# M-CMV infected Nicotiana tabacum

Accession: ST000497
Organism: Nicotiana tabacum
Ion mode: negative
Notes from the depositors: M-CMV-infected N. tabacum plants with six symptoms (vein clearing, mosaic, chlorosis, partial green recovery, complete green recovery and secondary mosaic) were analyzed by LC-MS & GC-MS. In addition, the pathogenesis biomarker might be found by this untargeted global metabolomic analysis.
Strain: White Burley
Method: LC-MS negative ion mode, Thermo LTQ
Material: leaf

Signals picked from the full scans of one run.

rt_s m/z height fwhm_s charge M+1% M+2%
265 401.9 2.3e3 4 - - -
265 425.2 2.1e3 3 - - -
265 869.4 1.6e3 2 1 51 -
265 841.4 1.5e3 2 1 32 -
265 863.3 1.1e3 3 1 64 -
265 535.4 8.7e2 2 1 40 -
265 908.6 8.1e2 3 - - -
265 931.1 6.4e2 3 - - -
265 411.6 5.8e2 4 - - -
265 544.7 5.2e2 6 - - -
265 454.4 9.6e2 5 - - -
265 237.0 8.7e2 21 - - -
265 426.5 6.5e2 3 - - -
265 390.2 6.2e2 5 - - -
265 930.3 5.9e2 3 - - -
266 327.3 3.3e3 2 - - -
266 465.3 1.1e3 2 - - -
266 645.3 1.1e3 2 1 64 -
266 296.7 6.1e2 5 - - -
266 468.7 5.4e2 11 - - -
266 320.7 4.8e2 5 - - -
266 569.0 1.5e3 3 1 44 -
266 317.4 1.1e3 18 - - -
266 619.0 6.9e2 1 - - -
266 474.2 6.8e2 2 - - -
266 640.3 5.0e2 16 - - -
266 431.4 4.9e2 9 - - -
266 362.4 4.9e2 4 - - -
267 353.3 3.8e3 2 1 28 -
267 525.0 7.5e2 4 - - -
267 570.3 6.3e2 6 - - -
267 631.3 6.1e2 3 1 58 -
267 416.6 5.7e2 6 - - -
267 856.4 5.4e2 5 - - -
267 532.4 5.0e2 5 - - -
267 503.1 4.7e2 7 - - -
267 568.6 7.3e2 5 - - -
267 266.8 7.1e2 5 - - -
267 306.3 5.7e2 5 - - -
268 395.2 2.7e3 2 1 25 -
268 308.8 8.0e2 4 - - -
268 440.4 7.9e2 4 - - -
268 623.4 7.8e2 2 1 61 -
268 517.3 7.5e2 15 - - -
268 388.8 6.3e2 4 - - -
268 477.4 5.8e2 6 - - -
268 426.8 5.7e2 2 - - -
268 378.3 5.0e2 2 - - -
268 493.3 1.4e3 2 - - -
268 356.5 9.9e2 6 - - -
268 248.2 8.2e2 3 - - -
268 374.5 6.2e2 6 - - -
268 476.5 6.0e2 13 - - -
268 268.3 5.9e2 4 - - -
268 475.4 5.2e2 9 - - -
268 275.1 5.1e2 6 - - -
268 667.5 4.8e2 6 - - -
269 313.3 1.4e3 2 - - -
269 312.5 1.2e3 2 - - -
269 305.2 8.3e2 6 - - -
269 447.2 8.0e2 7 - - -
269 517.0 6.8e2 6 - - -
269 573.5 6.5e2 3 - - -
269 675.4 6.4e2 7 - - -
269 415.3 6.1e2 7 - - -
269 492.6 5.8e2 3 - - -
269 455.3 5.5e2 18 - - -
269 500.6 5.4e2 14 - - -
269 571.3 5.3e2 6 1 53 -
269 490.5 5.1e2 6 - - -
269 379.2 5.1e2 5 - - -
269 726.5 4.9e2 14 - - -
269 437.0 4.7e2 8 - - -
269 478.6 9.4e2 4 1 35 -
269 497.1 7.2e2 4 - - -
269 348.4 7.0e2 6 - - -
269 326.5 6.6e2 5 - - -
269 656.9 5.7e2 3 - - -
269 452.4 5.5e2 3 - - -
269 801.6 5.3e2 3 - - -
270 264.3 1.2e3 6 - - -
270 504.6 5.2e2 4 - - -
270 661.4 2.4e3 3 - - -
270 371.5 9.0e2 3 - - -
270 376.5 8.5e2 3 - - -
270 421.1 7.5e2 3 - - -
270 306.7 5.4e2 4 - - -
271 144.3 2.4e3 15 - - -
271 546.9 1.1e3 2 - - -
271 291.1 6.3e2 4 - - -
271 498.3 6.2e2 6 - - -
271 375.1 6.1e2 8 - - -
271 405.0 5.9e2 16 - - -
271 393.0 5.5e2 8 - - -
271 460.4 4.8e2 7 - - -
271 409.3 2.2e3 2 1 33 -
271 400.3 7.3e2 8 - - -
271 448.8 6.6e2 5 - - -
271 491.1 6.1e2 2 - - -
271 673.4 5.9e2 7 - - -
271 590.3 5.5e2 7 - - -
271 592.6 5.1e2 2 - - -
271 629.5 4.9e2 7 - - -
271 441.2 4.8e2 4 - - -
272 96.3 1.8e3 3 - - -
272 417.0 6.2e2 9 - - -
272 334.2 5.4e2 7 - - -
272 314.4 5.2e2 2 - - -
272 621.2 5.2e2 3 - - -
272 303.2 4.9e2 16 - - -
272 731.3 4.8e2 6 - - -
272 307.2 1.3e3 3 - - -
272 321.2 7.5e2 4 - - -
272 804.2 5.4e2 3 - - -
272 418.7 4.8e2 3 - - -
273 771.5 3.2e3 2 1 48 20
273 325.3 2.1e3 2 - - -
273 326.2 8.7e2 6 - - -
273 361.2 8.6e2 3 - - -
273 390.2 7.1e2 7 - - -
273 617.1 6.2e2 11 - - -
273 424.8 5.4e2 7 - - -
273 434.0 5.4e2 4 - - -
273 378.4 5.1e2 3 - - -
273 793.1 4.7e2 4 - - -
273 523.0 3.7e3 2 - - -
273 349.2 2.5e3 2 1 32 -
273 250.4 1.8e3 3 - - -
273 479.2 9.6e2 6 - - -
273 372.2 8.5e2 3 - - -
273 715.1 6.7e2 4 - - -
273 466.7 5.4e2 3 - - -
273 545.0 5.1e2 8 - - -
273 377.3 5.0e2 6 - - -
274 519.4 1.0e3 6 - - -
274 399.1 5.6e2 4 - - -
274 443.2 5.2e2 16 - - -
274 411.1 5.2e2 3 - - -
274 538.5 4.9e2 9 - - -
274 600.8 4.7e2 4 - - -
274 334.5 1.1e3 3 - - -
274 499.1 7.9e2 3 - - -
274 110.1 6.8e2 64 - - -
274 957.4 5.4e2 2 - - -
274 455.1 5.3e2 3 - - -
274 662.2 5.1e2 8 - - -
275 385.1 2.0e3 2 - - -
275 356.8 1.8e3 11 - - -
275 264.4 1.6e3 1 - - -
275 386.5 8.7e2 3 - - -
275 376.0 6.1e2 4 - - -
275 84.1 5.3e2 11 - - -
275 341.2 3.4e3 2 1 25 -
275 453.3 1.0e3 2 - - -
275 508.8 5.4e2 4 - - -
275 441.0 5.2e2 15 - - -
276 347.1 7.2e2 13 - - -
276 462.5 7.2e2 9 - - -
276 501.3 6.3e2 6 - - -
276 457.1 5.7e2 5 - - -
276 431.0 5.4e2 13 - - -
276 384.4 5.3e2 7 - - -
276 370.6 1.4e3 9 - - -
276 451.3 7.4e2 7 - - -
276 559.5 4.9e2 9 - - -
277 182.1 1.6e3 26 - - -
277 371.0 1.1e3 14 - - -
277 409.0 6.3e2 4 - - -
277 715.2 6.0e2 3 - - -
277 484.8 5.8e2 11 - - -
277 662.7 5.7e2 9 - - -
277 428.9 5.1e2 9 - - -
277 474.3 4.8e2 3 - - -
277 583.0 3.0e3 2 1 29 24
277 96.2 1.2e3 17 - - -
277 433.3 9.0e2 3 - - -
277 690.5 6.6e2 10 - - -
277 650.6 5.8e2 6 - - -
277 540.7 5.3e2 8 - - -
277 449.1 5.3e2 8 - - -
277 562.2 5.2e2 8 - - -
277 706.5 5.1e2 3 - - -
277 705.3 4.8e2 2 - - -
278 197.1 3.0e3 2 - - -
278 433.0 1.4e3 3 - - -
278 456.4 8.6e2 5 1 47 -
278 387.0 7.5e2 23 - - -
278 563.3 6.5e2 17 - - -
278 365.3 4.8e2 5 - - -
278 601.4 1.0e3 2 - - -
278 578.6 8.7e2 6 - - -
278 779.5 6.2e2 6 - - -
278 366.8 5.8e2 4 - - -
278 359.2 4.9e2 19 - - -
278 414.3 4.9e2 3 - - -
279 289.1 1.2e3 2 1 33 -
279 439.0 5.0e2 8 - - -
279 323.3 1.9e3 2 1 31 -
279 704.9 1.0e3 3 1 55 -
279 437.0 6.7e2 4 - - -
279 622.1 6.3e2 3 - - -
279 386.0 5.8e2 4 - - -
279 648.5 5.7e2 13 - - -
279 514.0 5.5e2 5 - - -
280 174.2 3.0e3 2 - - -
280 641.3 1.4e3 3 - - -
280 86.2 9.8e2 42 - - -
280 440.4 9.8e2 8 - - -
280 273.0 9.6e2 5 - - -
280 835.4 7.5e2 3 - - -
280 507.4 6.2e2 3 - - -
280 351.2 5.9e2 3 - - -
280 443.1 5.6e2 7 - - -
280 369.2 5.5e2 7 - - -
280 498.5 5.0e2 7 - - -
280 347.2 4.9e2 4 - - -
280 747.3 1.4e3 2 1 50 28
280 280.5 1.3e3 6 - - -
280 521.4 9.8e2 16 - - -
280 206.2 9.1e2 10 - - -
280 679.4 5.5e2 10 - - -
280 411.0 5.1e2 8 - - -
280 448.7 5.0e2 4 - - -
280 663.4 4.9e2 12 - - -
280 665.4 4.9e2 14 - - -
281 699.0 3.1e3 2 1 48 -
281 217.1 1.4e3 3 - - -
281 573.2 7.4e2 4 - - -
281 447.3 6.2e2 4 - - -
281 689.5 6.0e2 7 - - -
281 350.3 5.1e2 3 - - -
281 353.8 5.1e2 8 - - -
281 162.1 1.2e3 69 - - -
281 577.3 9.4e2 3 - - -
281 264.2 6.6e2 4 - - -
281 389.1 5.9e2 9 - - -
281 687.1 5.5e2 10 - - -
281 615.3 4.8e2 9 - - -
281 430.1 4.8e2 4 - - -
282 311.3 2.0e3 5 - - -
282 597.6 8.5e2 5 1 58 -
282 337.2 6.4e2 5 - - -
282 484.8 6.2e2 2 - - -
282 734.9 6.1e2 4 - - -
282 371.4 5.3e2 7 - - -
282 453.1 2.1e3 3 - - -
282 388.4 7.7e2 11 - - -
282 537.3 6.9e2 16 - - -
282 287.0 6.8e2 14 - - -
282 396.3 6.2e2 12 - - -
282 459.2 5.4e2 11 - - -
282 745.7 5.4e2 3 - - -
282 332.4 5.0e2 4 - - -
283 536.9 9.6e2 5 - - -
283 565.4 9.2e2 2 - - -
283 499.0 8.6e2 2 - - -
283 683.3 7.7e2 14 - - -
283 352.6 7.4e2 5 - - -
283 364.6 6.0e2 5 - - -
283 339.2 5.8e2 5 - - -
283 358.3 5.1e2 5 - - -
283 209.1 1.3e3 4 - - -
283 683.6 8.9e2 3 - - -
283 357.5 8.8e2 6 - - -
283 524.7 8.4e2 5 1 53 -
283 483.5 8.0e2 6 - - -
283 671.3 6.8e2 11 - - -
283 674.7 5.3e2 4 - - -
283 466.7 4.9e2 4 - - -
284 333.3 1.8e3 2 - - -
284 737.0 9.1e2 4 - - -
284 350.6 7.0e2 6 - - -
284 564.4 4.9e2 9 - - -
284 645.4 1.1e3 5 - - -
284 499.5 1.0e3 5 - - -
284 617.7 9.1e2 4 - - -
284 477.1 6.2e2 5 - - -
284 591.3 6.2e2 12 - - -
284 730.9 5.9e2 4 1 60 -
284 458.7 5.8e2 3 - - -
284 428.5 5.7e2 10 - - -
284 776.6 5.6e2 6 - - -
284 661.3 5.4e2 11 - - -
284 660.2 5.0e2 8 - - -
284 821.7 4.9e2 12 - - -
285 395.3 2.8e3 2 - - -
285 270.2 1.7e3 2 - - -
285 589.1 1.6e3 2 - - -
285 568.4 1.2e3 3 - - -
285 356.0 1.1e3 3 - - -
285 399.0 9.7e2 2 - - -
285 391.0 9.2e2 9 - - -
285 413.0 9.2e2 3 - - -
285 631.4 7.6e2 4 - - -
285 610.9 6.5e2 5 - - -
285 590.9 6.4e2 7 - - -
285 397.2 5.9e2 11 - - -
285 993.0 5.7e2 2 - - -
285 723.0 5.6e2 5 - - -
285 603.6 5.5e2 5 - - -
285 732.3 5.3e2 9 - - -
285 460.5 5.1e2 7 - - -
285 903.3 5.0e2 4 - - -
285 569.1 3.0e3 2 1 24 -
285 144.2 1.8e3 10 - - -
285 567.5 1.7e3 2 - - -
285 586.3 1.2e3 3 - - -
285 630.9 9.6e2 3 - - -
285 479.4 8.4e2 5 - - -
285 473.2 8.1e2 3 - - -
285 629.0 7.6e2 5 - - -
285 505.0 7.3e2 5 - - -
285 724.1 6.8e2 4 - - -
285 262.4 6.7e2 3 - - -
285 670.3 6.3e2 2 - - -
285 421.1 5.9e2 7 - - -
285 176.2 5.9e2 9 - - -
285 406.4 5.9e2 4 - - -
285 374.2 5.8e2 17 - - -
285 743.4 5.8e2 6 - - -
285 550.0 5.7e2 5 - - -
285 487.2 5.6e2 9 - - -
285 531.0 5.3e2 3 - - -
285 474.0 5.2e2 4 - - -
285 672.3 5.0e2 5 - - -
285 785.5 4.9e2 2 - - -
285 675.0 4.9e2 6 - - -
285 434.1 4.8e2 9 - - -
286 609.1 2.2e3 3 1 46 -
286 328.5 2.1e3 3 - - -
286 265.4 8.2e2 2 - - -
286 389.0 7.9e2 10 - - -
286 716.6 7.3e2 13 - - -
286 481.3 6.1e2 7 - - -
286 733.4 5.0e2 8 - - -
286 343.3 1.3e3 3 - - -
286 618.7 6.6e2 5 - - -
286 343.1 1.3e3 9 - - -
286 365.0 7.9e2 8 - - -
286 512.4 5.1e2 7 - - -
286 364.1 4.9e2 4 - - -
286 825.1 4.8e2 4 - - -
287 370.6 1.1e3 6 - - -
287 252.3 6.2e2 5 - - -
287 612.6 5.2e2 5 - - -
287 707.5 9.8e2 2 1 57 -
287 709.5 9.0e2 2 - - -
287 344.4 7.7e2 6 - - -
287 596.4 6.8e2 5 - - -
287 519.5 5.6e2 7 - - -
287 565.0 5.2e2 6 - - -
287 647.0 4.9e2 2 - - -
287 236.2 4.8e2 15 - - -
287 634.2 4.8e2 4 - - -
288 423.3 1.9e3 3 1 40 -
288 561.3 1.5e3 4 - - -
288 367.1 7.7e2 28 - - -
288 632.3 6.7e2 4 - - -
288 476.4 5.3e2 7 - - -
288 673.2 2.3e3 2 1 40 -
288 278.6 8.5e2 5 - - -
288 526.6 5.2e2 4 - - -
288 501.6 5.0e2 3 - - -
288 633.1 4.8e2 6 - - -
289 575.3 2.4e3 2 1 41 -
289 711.3 5.1e2 3 - - -
289 777.0 4.9e2 8 - - -
289 396.1 1.8e3 2 - - -
289 508.2 1.5e3 2 1 38 -
289 286.7 9.6e2 9 - - -
289 394.9 8.3e2 4 - - -
289 564.4 5.8e2 5 - - -
289 621.5 5.6e2 9 - - -
289 517.4 5.0e2 6 - - -
290 387.1 9.7e2 3 - - -
290 392.3 7.9e2 7 - - -
290 819.4 6.9e2 4 - - -
290 569.4 6.8e2 4 - - -
290 649.4 5.2e2 7 - - -
290 552.7 5.2e2 7 - - -
290 498.4 4.9e2 8 - - -
290 228.9 3.4e3 65 - - -
290 383.2 1.5e3 2 - - -
290 384.3 6.4e2 4 - - -
290 584.6 5.9e2 5 - - -
290 551.2 5.3e2 1 - - -
291 109.0 3.0e3 124 - - -
291 250.8 2.6e3 6 - - -
291 348.5 1.1e3 11 - - -
291 473.2 8.3e2 3 - - -
291 353.2 6.8e2 16 - - -
291 437.1 6.5e2 5 - - -
291 407.1 5.7e2 20 - - -
291 356.7 1.8e3 5 - - -
291 291.2 1.4e3 3 - - -
291 385.2 9.2e2 4 - - -
291 330.5 8.4e2 6 - - -
291 320.6 8.0e2 7 - - -
291 683.3 7.4e2 2 - - -
291 665.7 7.2e2 3 - - -
